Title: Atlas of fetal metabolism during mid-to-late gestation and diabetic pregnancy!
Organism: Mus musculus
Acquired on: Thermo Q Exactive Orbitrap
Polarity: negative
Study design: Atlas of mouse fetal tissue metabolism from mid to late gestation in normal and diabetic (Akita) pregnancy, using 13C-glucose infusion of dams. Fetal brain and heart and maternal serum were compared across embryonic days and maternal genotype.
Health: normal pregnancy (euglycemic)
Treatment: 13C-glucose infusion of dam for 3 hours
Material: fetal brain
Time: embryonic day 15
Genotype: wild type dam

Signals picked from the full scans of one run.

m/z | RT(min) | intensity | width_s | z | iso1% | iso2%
129.0325 | 5.46 | 7.2e4 | 22 | - | - | -
222.0959 | 5.46 | 6.0e4 | 35 | - | - | -
363.0716 | 5.46 | 6.0e4 | 25 | - | - | -
129.0119 | 5.46 | 5.2e4 | 15 | - | - | -
110.0339 | 5.46 | 4.9e4 | 28 | - | - | -
433.1904 | 5.46 | 3.8e4 | 22 | - | - | -
365.0805 | 5.46 | 3.1e4 | 22 | - | - | -
295.9929 | 5.46 | 3.1e4 | 53 | - | - | -
184.9504 | 5.46 | 2.5e4 | 75 | - | - | -
279.0962 | 5.46 | 2.3e4 | 28 | - | - | -
191.0529 | 5.46 | 2.2e4 | 34 | - | - | -
191.0317 | 5.46 | 2.2e4 | 19 | - | - | -
277.0226 | 5.46 | 1.9e4 | 13 | - | - | -
183.1005 | 5.46 | 1.6e4 | 34 | - | - | -
129.9981 | 5.46 | 1.5e4 | 35 | - | - | -
435.0856 | 5.51 | 1.3e5 | 28 | 1 | 17 | -
182.9901 | 5.51 | 8.2e4 | 44 | - | - | -
264.0580 | 5.51 | 7.9e4 | 28 | - | - | -
116.0656 | 5.51 | 7.1e4 | 25 | - | - | -
182.9538 | 5.51 | 6.9e4 | 81 | - | - | -
376.1152 | 5.51 | 6.9e4 | 41 | - | - | -
129.0123 | 5.51 | 5.2e4 | 47 | - | - | -
236.0578 | 5.51 | 3.9e4 | 28 | - | - | -
144.0644 | 5.51 | 3.0e4 | 69 | - | - | -
185.0406 | 5.51 | 2.9e4 | 19 | - | - | -
239.5646 | 5.51 | 2.7e4 | 22 | - | - | -
190.9813 | 5.51 | 2.6e4 | 35 | - | - | -
116.0640 | 5.51 | 2.5e4 | 19 | - | - | -
304.0501 | 5.51 | 2.4e4 | 22 | - | - | -
243.0732 | 5.51 | 2.4e4 | 22 | - | - | -
191.0870 | 5.51 | 2.1e4 | 22 | - | - | -
152.0211 | 5.51 | 2.0e4 | 13 | - | - | -
223.0260 | 5.51 | 1.9e4 | 28 | - | - | -
392.1643 | 5.51 | 1.7e4 | 19 | - | - | -
465.0851 | 5.51 | 1.7e4 | 13 | - | - | -
266.0682 | 5.51 | 1.7e4 | 16 | - | - | -
305.0786 | 5.51 | 1.6e4 | 19 | - | - | -
183.0274 | 5.51 | 1.5e4 | 19 | - | - | -
143.0104 | 5.51 | 1.4e4 | 44 | - | - | -
187.0952 | 5.57 | 6.7e4 | 28 | - | - | -
453.1624 | 5.57 | 3.8e4 | 28 | - | - | -
308.0965 | 5.57 | 3.0e4 | 28 | - | - | -
417.0755 | 5.57 | 2.5e4 | 19 | - | - | -
159.0276 | 5.57 | 2.4e4 | 35 | - | - | -
480.1357 | 5.57 | 2.4e4 | 19 | - | - | -
326.0580 | 5.57 | 2.3e4 | 25 | - | - | -
216.0969 | 5.57 | 2.1e4 | 19 | - | - | -
166.0461 | 5.57 | 1.9e4 | 16 | - | - | -
280.1026 | 5.57 | 1.9e4 | 13 | - | - | -
280.1378 | 5.57 | 1.7e4 | 13 | - | - | -
475.1437 | 5.57 | 1.6e4 | 13 | - | - | -
160.0229 | 5.57 | 1.4e4 | 47 | - | - | -
250.9843 | 5.57 | 1.3e4 | 22 | - | - | -
397.0619 | 5.57 | 1.3e4 | 16 | - | - | -
187.9991 | 5.57 | 1.2e4 | 16 | - | - | -
116.0571 | 5.62 | 8.5e4 | 22 | - | - | -
265.0421 | 5.62 | 6.1e4 | 32 | - | - | -
122.9736 | 5.62 | 5.8e4 | 81 | - | - | -
454.1461 | 5.62 | 3.3e4 | 25 | - | - | -
152.0331 | 5.62 | 2.4e4 | 271 | - | - | -
210.9842 | 5.62 | 2.1e4 | 22 | - | - | -
336.1175 | 5.62 | 1.8e4 | 16 | - | - | -
194.9889 | 5.62 | 1.8e4 | 22 | - | - | -
166.9552 | 5.62 | 1.7e4 | 19 | - | - | -
188.9371 | 5.62 | 1.7e4 | 22 | - | - | -
125.0334 | 5.62 | 1.6e4 | 34 | - | - | -
233.0757 | 5.67 | 1.4e5 | 25 | - | - | -
150.0399 | 5.67 | 1.3e5 | 25 | - | - | -
784.1438 | 5.67 | 1.1e5 | 22 | 1 | 32 | -
182.9348 | 5.67 | 9.3e4 | 254 | - | - | -
182.9702 | 5.67 | 6.7e4 | 57 | - | - | -
391.5681 | 5.67 | 5.9e4 | 22 | - | - | -
171.0754 | 5.67 | 5.0e4 | 41 | - | - | -
184.9657 | 5.67 | 4.6e4 | 25 | - | - | -
302.1332 | 5.67 | 4.5e4 | 28 | - | - | -
116.0733 | 5.67 | 3.1e4 | 25 | - | - | -
455.0935 | 5.67 | 2.4e4 | 19 | - | - | -
192.0858 | 5.67 | 2.4e4 | 22 | - | - | -
395.0923 | 5.67 | 2.0e4 | 19 | - | - | -
298.9109 | 5.67 | 1.9e4 | 16 | - | - | -
215.0453 | 5.67 | 1.9e4 | 16 | - | - | -
208.0680 | 5.67 | 1.9e4 | 13 | - | - | -
384.0939 | 5.67 | 1.8e4 | 25 | - | - | -
290.0269 | 5.67 | 1.7e4 | 19 | - | - | -
140.9759 | 5.67 | 1.5e4 | 19 | - | - | -
327.0419 | 5.67 | 1.5e4 | 16 | - | - | -
143.0440 | 5.72 | 6.5e4 | 28 | - | - | -
324.0546 | 5.72 | 2.9e4 | 38 | - | - | -
345.0199 | 5.72 | 2.5e4 | 25 | - | - | -
371.0800 | 5.72 | 2.2e4 | 16 | - | - | -
134.9709 | 5.72 | 2.0e4 | 16 | - | - | -
116.0776 | 5.72 | 1.8e4 | 16 | - | - | -
433.0698 | 5.72 | 1.6e4 | 22 | - | - | -
386.1789 | 5.72 | 1.3e4 | 35 | - | - | -
149.0432 | 5.78 | 2.1e5 | 25 | - | - | -
172.9557 | 5.78 | 1.8e5 | 50 | - | - | -
165.0746 | 5.78 | 1.6e5 | 25 | 1 | 13 | -
105.0173 | 5.78 | 1.1e5 | 25 | - | - | -
177.0385 | 5.78 | 3.6e4 | 38 | - | - | -
296.0711 | 5.78 | 3.4e4 | 22 | - | - | -
360.1021 | 5.78 | 3.1e4 | 19 | - | - | -
182.9284 | 5.78 | 2.5e4 | 69 | - | - | -
194.9037 | 5.78 | 2.2e4 | 16 | - | - | -
365.0331 | 5.83 | 9.2e4 | 69 | - | - | -
218.0285 | 5.83 | 6.2e4 | 32 | - | - | -
182.9945 | 5.83 | 5.4e4 | 31 | - | - | -
145.0596 | 5.83 | 4.8e4 | 25 | - | - | -
127.9968 | 5.83 | 3.1e4 | 25 | - | - | -
154.9450 | 5.83 | 2.8e4 | 75 | - | - | -
172.0445 | 5.83 | 2.7e4 | 28 | - | - | -
182.9441 | 5.83 | 2.5e4 | 53 | - | - | -
276.9293 | 5.83 | 2.5e4 | 57 | - | - | -
246.1075 | 5.83 | 2.4e4 | 19 | - | - | -
382.0595 | 5.83 | 2.4e4 | 66 | - | - | -
342.1312 | 5.83 | 2.3e4 | 22 | - | - | -
160.0052 | 5.83 | 2.2e4 | 38 | - | - | -
400.0885 | 5.83 | 2.2e4 | 25 | - | - | -
352.0314 | 5.83 | 2.2e4 | 38 | - | - | -
201.0857 | 5.83 | 2.0e4 | 44 | - | - | -
173.9555 | 5.83 | 1.9e4 | 47 | - | - | -
179.0329 | 5.83 | 1.9e4 | 19 | - | - | -
131.0440 | 5.88 | 2.1e5 | 22 | - | - | -
88.0385 | 5.88 | 2.0e5 | 25 | - | - | -
154.0851 | 5.88 | 1.6e5 | 41 | - | - | -
187.1065 | 5.88 | 1.6e5 | 25 | - | - | -
232.0628 | 5.88 | 1.3e5 | 35 | 1 | 12 | -
293.9949 | 5.88 | 1.3e5 | 53 | - | - | -
236.0027 | 5.88 | 1.2e5 | 35 | - | - | -
222.0419 | 5.88 | 1.1e5 | 19 | 1 | 20 | -
114.0666 | 5.88 | 1.1e5 | 22 | - | - | -
115.0015 | 5.88 | 9.5e4 | 22 | - | - | -
254.0317 | 5.88 | 8.5e4 | 22 | - | - | -
114.0494 | 5.88 | 7.8e4 | 16 | - | - | -
413.1329 | 5.88 | 7.0e4 | 25 | - | - | -
305.0602 | 5.88 | 5.9e4 | 22 | - | - | -
212.0210 | 5.88 | 5.3e4 | 19 | - | - | -
253.0290 | 5.88 | 3.7e4 | 35 | - | - | -
347.0228 | 5.88 | 3.5e4 | 53 | - | - | -
114.0453 | 5.88 | 3.1e4 | 22 | - | - | -
334.0992 | 5.88 | 3.0e4 | 13 | - | - | -
138.0206 | 5.88 | 2.8e4 | 16 | - | - | -
423.1488 | 5.88 | 2.8e4 | 12 | - | - | -
205.0806 | 5.88 | 2.7e4 | 29 | - | - | -
235.9514 | 5.88 | 2.6e4 | 19 | - | - | -
114.0480 | 5.88 | 2.6e4 | 22 | - | - | -
305.0088 | 5.88 | 2.4e4 | 16 | - | - | -
339.0908 | 5.88 | 2.4e4 | 13 | - | - | -
320.0595 | 5.88 | 2.2e4 | 35 | - | - | -
128.0081 | 5.88 | 2.2e4 | 12 | - | - | -
323.0703 | 5.88 | 2.1e4 | 16 | - | - | -
296.9878 | 5.88 | 2.0e4 | 44 | - | - | -
313.0017 | 5.88 | 1.9e4 | 41 | - | - | -
240.0525 | 5.88 | 1.5e4 | 19 | - | - | -
170.9947 | 5.93 | 2.1e5 | 38 | - | - | -
132.0281 | 5.93 | 1.9e5 | 38 | - | - | -
252.1067 | 5.93 | 1.1e5 | 22 | - | - | -
594.2054 | 5.93 | 1.1e5 | 16 | 1 | 31 | -
226.0368 | 5.93 | 8.7e4 | 22 | - | - | -
182.9369 | 5.93 | 8.1e4 | 66 | - | - | -
242.0388 | 5.93 | 7.7e4 | 28 | - | - | -
163.0378 | 5.93 | 6.3e4 | 22 | - | - | -
312.1176 | 5.93 | 5.9e4 | 16 | - | - | -
371.1066 | 5.93 | 5.8e4 | 22 | - | - | -
142.0487 | 5.93 | 4.7e4 | 53 | - | - | -
115.0510 | 5.93 | 4.6e4 | 25 | - | - | -
473.1170 | 5.93 | 4.5e4 | 13 | - | - | -
166.0157 | 5.93 | 4.3e4 | 25 | - | - | -
336.8958 | 5.93 | 3.8e4 | 22 | - | - | -
317.1092 | 5.93 | 3.7e4 | 19 | - | - | -
602.2372 | 5.93 | 3.5e4 | 19 | - | - | -
180.0711 | 5.93 | 3.4e4 | 19 | - | - | -
401.1530 | 5.93 | 3.1e4 | 13 | - | - | -
390.9783 | 5.93 | 3.1e4 | 50 | - | - | -
182.9783 | 5.93 | 3.0e4 | 28 | - | - | -
414.0682 | 5.93 | 2.8e4 | 19 | - | - | -
406.8991 | 5.93 | 2.6e4 | 29 | - | - | -
421.0747 | 5.93 | 2.6e4 | 16 | - | - | -
379.0961 | 5.93 | 2.6e4 | 13 | - | - | -
306.0811 | 5.93 | 2.5e4 | 22 | - | - | -
297.1430 | 5.93 | 2.4e4 | 13 | - | - | -
118.0206 | 5.93 | 1.9e4 | 38 | - | - | -
377.1531 | 5.93 | 1.9e4 | 34 | - | - | -
481.1491 | 5.93 | 1.7e4 | 13 | - | - | -
86.0228 | 5.93 | 1.6e4 | 103 | - | - | -
354.0802 | 5.98 | 2.0e5 | 22 | 1 | 19 | -
348.0841 | 5.98 | 1.7e5 | 19 | 1 | 14 | 13
239.0014 | 5.98 | 1.6e5 | 19 | - | - | -
334.9888 | 5.98 | 1.5e5 | 19 | - | - | -
361.1376 | 5.98 | 1.5e5 | 16 | - | - | -
369.0956 | 5.98 | 1.5e5 | 19 | - | - | -
399.0932 | 5.98 | 1.4e5 | 16 | - | - | -
405.1009 | 5.98 | 1.3e5 | 19 | 1 | 21 | -
316.9782 | 5.98 | 1.2e5 | 16 | - | - | -
135.0102 | 5.98 | 1.2e5 | 25 | - | - | -
586.1737 | 5.98 | 8.6e4 | 16 | - | - | -
229.0459 | 5.98 | 7.9e4 | 19 | - | - | -
282.0821 | 5.98 | 7.0e4 | 25 | - | - | -
167.0110 | 5.98 | 6.3e4 | 19 | - | - | -
135.0427 | 5.98 | 5.9e4 | 19 | - | - | -
351.0714 | 5.98 | 5.6e4 | 22 | - | - | -
277.0841 | 5.98 | 5.3e4 | 22 | - | - | -
114.0620 | 5.98 | 4.4e4 | 16 | - | - | -
333.0095 | 5.98 | 4.2e4 | 16 | - | - | -
218.0202 | 5.98 | 4.1e4 | 25 | - | - | -
333.9924 | 5.98 | 4.0e4 | 16 | - | - | -
238.0051 | 5.98 | 3.9e4 | 16 | - | - | -
217.1171 | 5.98 | 3.7e4 | 16 | - | - | -
392.0559 | 5.98 | 3.6e4 | 19 | - | - | -
332.1324 | 5.98 | 3.5e4 | 13 | - | - | -
181.0613 | 5.98 | 3.3e4 | 19 | - | - | -
220.0804 | 5.98 | 3.1e4 | 31 | - | - | -
216.0854 | 5.98 | 3.0e4 | 44 | - | - | -
315.9816 | 5.98 | 2.7e4 | 16 | - | - | -
290.0858 | 5.98 | 2.7e4 | 47 | - | - | -
162.0386 | 5.98 | 2.6e4 | 38 | - | - | -
223.0703 | 5.98 | 2.6e4 | 16 | - | - | -
178.0523 | 5.98 | 2.6e4 | 16 | - | - | -
244.1168 | 5.98 | 2.3e4 | 112 | - | - | -
232.0916 | 5.98 | 2.3e4 | 28 | - | - | -
309.0976 | 5.98 | 2.2e4 | 13 | - | - | -
114.0710 | 5.98 | 2.2e4 | 25 | - | - | -
112.0384 | 5.98 | 1.9e4 | 50 | - | - | -
119.0481 | 5.98 | 1.7e4 | 13 | - | - | -
151.0379 | 5.98 | 1.4e4 | 31 | - | - | -
169.0849 | 5.98 | 1.4e4 | 44 | - | - | -
252.0638 | 6.04 | 1.2e5 | 25 | 1 | 14 | -
114.0404 | 6.04 | 1.1e5 | 28 | - | - | -
211.0371 | 6.04 | 1.0e5 | 22 | - | - | -
308.9926 | 6.04 | 7.0e4 | 19 | - | - | -
294.0855 | 6.04 | 6.9e4 | 19 | - | - | -
273.0264 | 6.04 | 6.1e4 | 19 | - | - | -
279.0505 | 6.04 | 5.3e4 | 31 | - | - | -
180.0894 | 6.04 | 4.5e4 | 31 | - | - | -
338.0011 | 6.04 | 3.3e4 | 13 | - | - | -
311.1128 | 6.04 | 2.5e4 | 16 | - | - | -
183.0269 | 6.04 | 2.5e4 | 13 | - | - | -
378.1013 | 6.04 | 2.4e4 | 25 | - | - | -
156.0757 | 6.04 | 1.9e4 | 16 | - | - | -
243.0851 | 6.04 | 1.7e4 | 47 | - | - | -
135.0448 | 6.09 | 1.0e5 | 35 | - | - | -
522.2410 | 6.09 | 9.1e4 | 13 | - | - | -
544.2233 | 6.09 | 8.9e4 | 13 | - | - | -
135.0222 | 6.09 | 7.7e4 | 16 | - | - | -
159.0753 | 6.09 | 7.5e4 | 25 | - | - | -
552.2549 | 6.09 | 4.4e4 | 19 | - | - | -
135.0322 | 6.09 | 4.2e4 | 35 | - | - | -
175.0227 | 6.09 | 3.0e4 | 41 | - | - | -
135.0187 | 6.09 | 2.9e4 | 25 | - | - | -
356.1168 | 6.09 | 2.7e4 | 25 | - | - | -
331.0679 | 6.09 | 2.5e4 | 16 | - | - | -
330.0642 | 6.09 | 1.9e4 | 16 | - | - | -
269.2467 | 6.09 | 1.4e4 | 19 | - | - | -
159.0389 | 6.14 | 1.5e5 | 19 | - | - | -
363.1508 | 6.14 | 8.1e4 | 19 | - | - | -
339.1894 | 6.14 | 7.9e4 | 16 | - | - | -
362.0997 | 6.14 | 7.6e4 | 19 | - | - | -
356.0626 | 6.14 | 7.5e4 | 19 | - | - | -
141.0647 | 6.14 | 7.2e4 | 25 | - | - | -
175.0704 | 6.14 | 5.4e4 | 25 | - | - | -
160.0592 | 6.14 | 3.9e4 | 31 | - | - | -
338.0523 | 6.14 | 3.2e4 | 16 | - | - | -
304.0779 | 6.14 | 2.9e4 | 12 | - | - | -
411.1376 | 6.14 | 2.1e4 | 25 | - | - | -
193.0333 | 6.14 | 1.9e4 | 19 | - | - | -
326.0595 | 6.14 | 1.7e4 | 12 | - | - | -
245.1121 | 6.20 | 1.3e5 | 22 | - | - | -
502.2728 | 6.20 | 6.8e4 | 15 | - | - | -
361.1223 | 6.20 | 4.3e4 | 44 | - | - | -
238.0483 | 6.20 | 3.0e4 | 28 | - | - | -
524.2547 | 6.20 | 2.9e4 | 15 | - | - | -
347.0554 | 6.20 | 2.6e4 | 15 | - | - | -
408.1589 | 6.20 | 1.4e4 | 15 | - | - | -
365.1170 | 6.25 | 1.7e5 | 18 | - | - | -
347.1068 | 6.25 | 1.4e5 | 12 | - | - | -
103.0017 | 6.25 | 1.4e5 | 28 | - | - | -
309.0439 | 6.25 | 1.3e5 | 28 | 1 | 17 | -
141.0147 | 6.25 | 1.0e5 | 22 | - | - | -
203.1016 | 6.25 | 6.4e4 | 22 | - | - | -
178.1064 | 6.25 | 4.1e4 | 22 | - | - | -
364.1331 | 6.25 | 3.7e4 | 12 | - | - | -
206.1009 | 6.25 | 2.9e4 | 19 | - | - | -
120.0645 | 6.25 | 2.8e4 | 22 | - | - | -
154.0157 | 6.25 | 2.7e4 | 12 | - | - | -
201.1223 | 6.25 | 2.7e4 | 15 | - | - | -
236.0753 | 6.25 | 2.3e4 | 41 | - | - | -
161.0546 | 6.25 | 2.3e4 | 25 | - | - | -
352.1222 | 6.25 | 1.9e4 | 22 | - | - | -
133.0121 | 6.30 | 2.1e5 | 28 | - | - | -
158.1164 | 6.30 | 1.7e5 | 22 | - | - | -
73.0277 | 6.30 | 1.6e5 | 28 | - | - | -
99.0432 | 6.30 | 1.3e5 | 22 | - | - | -
262.1276 | 6.30 | 1.2e5 | 19 | - | - | -
160.0956 | 6.30 | 8.8e4 | 25 | - | - | -
327.1566 | 6.30 | 7.7e4 | 22 | - | - | -
185.0045 | 6.30 | 7.5e4 | 22 | - | - | -
326.0702 | 6.30 | 6.5e4 | 35 | - | - | -
383.2004 | 6.30 | 5.3e4 | 15 | - | - | -
355.0491 | 6.30 | 5.1e4 | 25 | - | - | -
345.1008 | 6.30 | 5.0e4 | 19 | - | - | -
225.0359 | 6.30 | 4.9e4 | 15 | - | - | -
195.0728 | 6.30 | 4.3e4 | 19 | - | - | -
204.0856 | 6.30 | 4.0e4 | 22 | - | - | -
334.1955 | 6.30 | 3.5e4 | 15 | - | - | -
191.0538 | 6.30 | 3.0e4 | 22 | - | - | -
224.9969 | 6.30 | 2.9e4 | 15 | - | - | -
381.2209 | 6.30 | 2.7e4 | 12 | - | - | -
290.0661 | 6.30 | 2.5e4 | 18 | - | - | -
209.0644 | 6.30 | 2.2e4 | 15 | - | - | -
101.0334 | 6.30 | 2.1e4 | 15 | - | - | -
297.1042 | 6.30 | 2.0e4 | 12 | - | - | -
94.9886 | 6.30 | 2.0e4 | 128 | - | - | -
157.0096 | 6.30 | 1.3e4 | 15 | - | - | -
437.0664 | 6.35 | 5.6e4 | 19 | - | - | -
197.0200 | 6.35 | 5.4e4 | 22 | - | - | -
315.0905 | 6.35 | 5.2e4 | 16 | - | - | -
247.0454 | 6.35 | 3.9e4 | 19 | - | - | -
406.1449 | 6.35 | 3.7e4 | 13 | - | - | -
173.0801 | 6.35 | 3.6e4 | 34 | - | - | -
325.0384 | 6.35 | 3.2e4 | 28 | - | - | -
267.0231 | 6.35 | 3.2e4 | 16 | - | - | -
341.0346 | 6.35 | 2.4e4 | 25 | - | - | -
403.0250 | 6.35 | 2.1e4 | 16 | - | - | -
296.1325 | 6.35 | 2.0e4 | 12 | - | - | -
353.0866 | 6.35 | 1.8e4 | 19 | - | - | -
131.0692 | 6.35 | 1.5e4 | 25 | - | - | -
335.0468 | 6.40 | 2.1e5 | 19 | 1 | 12 | -
303.0557 | 6.40 | 2.0e5 | 19 | 1 | 12 | -
142.9150 | 6.40 | 9.1e4 | 19 | - | - | -
323.0764 | 6.40 | 4.9e4 | 19 | - | - | -
90.9694 | 6.40 | 4.9e4 | 137 | - | - | -
413.0681 | 6.40 | 4.5e4 | 16 | - | - | -
182.9465 | 6.40 | 3.4e4 | 19 | - | - | -
168.0161 | 6.40 | 3.2e4 | 28 | - | - | -
182.9798 | 6.40 | 2.7e4 | 13 | - | - | -
284.1229 | 6.40 | 2.3e4 | 25 | - | - | -
74.9919 | 6.40 | 2.1e4 | 97 | - | - | -
187.0359 | 6.40 | 1.9e4 | 13 | - | - | -
112.0101 | 6.40 | 1.3e4 | 19 | - | - | -
359.0452 | 6.46 | 2.0e5 | 22 | 1 | 12 | -
80.9149 | 6.46 | 1.9e5 | 32 | - | - | -
78.9170 | 6.46 | 1.7e5 | 32 | - | - | -
307.0645 | 6.46 | 1.4e5 | 28 | 1 | 14 | -
140.9170 | 6.46 | 9.8e4 | 19 | - | - | -
252.9332 | 6.46 | 8.0e4 | 28 | - | - | -
254.9310 | 6.46 | 7.3e4 | 25 | - | - | -
377.0555 | 6.46 | 7.3e4 | 25 | - | - | -
258.9801 | 6.46 | 7.2e4 | 22 | - | - | -
158.9808 | 6.46 | 4.1e4 | 13 | - | - | -
256.0571 | 6.46 | 2.5e4 | 19 | - | - | -
357.0293 | 6.46 | 2.3e4 | 19 | - | - | -
316.0011 | 6.46 | 2.2e4 | 13 | - | - | -
94.9909 | 6.46 | 2.2e4 | 63 | - | - | -
178.8130 | 6.46 | 1.9e4 | 16 | - | - | -
253.0908 | 6.46 | 1.7e4 | 19 | - | - | -
456.1274 | 6.46 | 1.6e4 | 13 | - | - | -
374.0558 | 6.46 | 1.6e4 | 16 | - | - | -
152.0695 | 6.46 | 1.5e4 | 31 | - | - | -
201.7997 | 6.51 | 2.0e5 | 9 | - | - | -
136.8895 | 6.51 | 1.9e5 | 13 | - | - | -
146.0800 | 6.51 | 1.5e5 | 25 | - | - | -
257.8170 | 6.51 | 1.5e5 | 9 | - | - | -
255.8200 | 6.51 | 1.4e5 | 9 | - | - | -
116.9264 | 6.51 | 1.1e5 | 10 | - | - | -
260.9782 | 6.51 | 7.3e4 | 19 | - | - | -
333.0661 | 6.51 | 5.2e4 | 16 | - | - | -
246.9450 | 6.51 | 4.7e4 | 19 | - | - | -
96.9573 | 6.51 | 4.4e4 | 13 | - | - | -
248.9430 | 6.51 | 4.3e4 | 13 | - | - | -
206.7869 | 6.51 | 4.0e4 | 16 | - | - | -
411.0789 | 6.51 | 3.1e4 | 16 | - | - | -
138.8731 | 6.51 | 1.6e4 | 13 | - | - | -
164.8339 | 6.56 | 1.7e5 | 19 | - | - | -
269.9598 | 6.56 | 8.1e4 | 28 | - | - | -
271.9577 | 6.56 | 6.3e4 | 28 | - | - | -
182.9553 | 6.56 | 5.4e4 | 25 | - | - | -
218.0409 | 6.56 | 4.3e4 | 22 | - | - | -
205.0354 | 6.56 | 4.1e4 | 19 | - | - | -
211.0813 | 6.56 | 4.0e4 | 28 | - | - | -
302.9994 | 6.56 | 3.9e4 | 19 | - | - | -
224.0105 | 6.56 | 3.5e4 | 16 | - | - | -
158.8444 | 6.56 | 3.3e4 | 13 | - | - | -
159.5401 | 6.56 | 3.0e4 | 13 | - | - | -
342.0714 | 6.56 | 2.8e4 | 13 | - | - | -
182.9728 | 6.56 | 2.7e4 | 19 | - | - | -
96.9711 | 6.56 | 2.7e4 | 13 | - | - | -
74.9600 | 6.56 | 2.5e4 | 16 | - | - | -
219.0343 | 6.56 | 2.0e4 | 13 | - | - | -
92.9260 | 6.61 | 1.3e5 | 22 | - | - | -
94.9231 | 6.61 | 9.3e4 | 22 | - | - | -
165.0318 | 6.61 | 8.9e4 | 26 | - | - | -
330.0579 | 6.61 | 4.8e4 | 19 | - | - | -
239.1128 | 6.61 | 4.6e4 | 16 | - | - | -
96.9780 | 6.61 | 4.1e4 | 22 | - | - | -
312.9058 | 6.61 | 3.8e4 | 13 | - | - | -
218.9386 | 6.61 | 2.9e4 | 13 | - | - | -
174.0385 | 6.67 | 1.5e5 | 44 | - | - | -
272.0521 | 6.67 | 1.1e5 | 29 | - | - | -
226.9577 | 6.67 | 9.2e4 | 32 | - | - | -
254.8798 | 6.67 | 8.5e4 | 22 | - | - | -
252.8819 | 6.67 | 7.6e4 | 22 | - | - | -
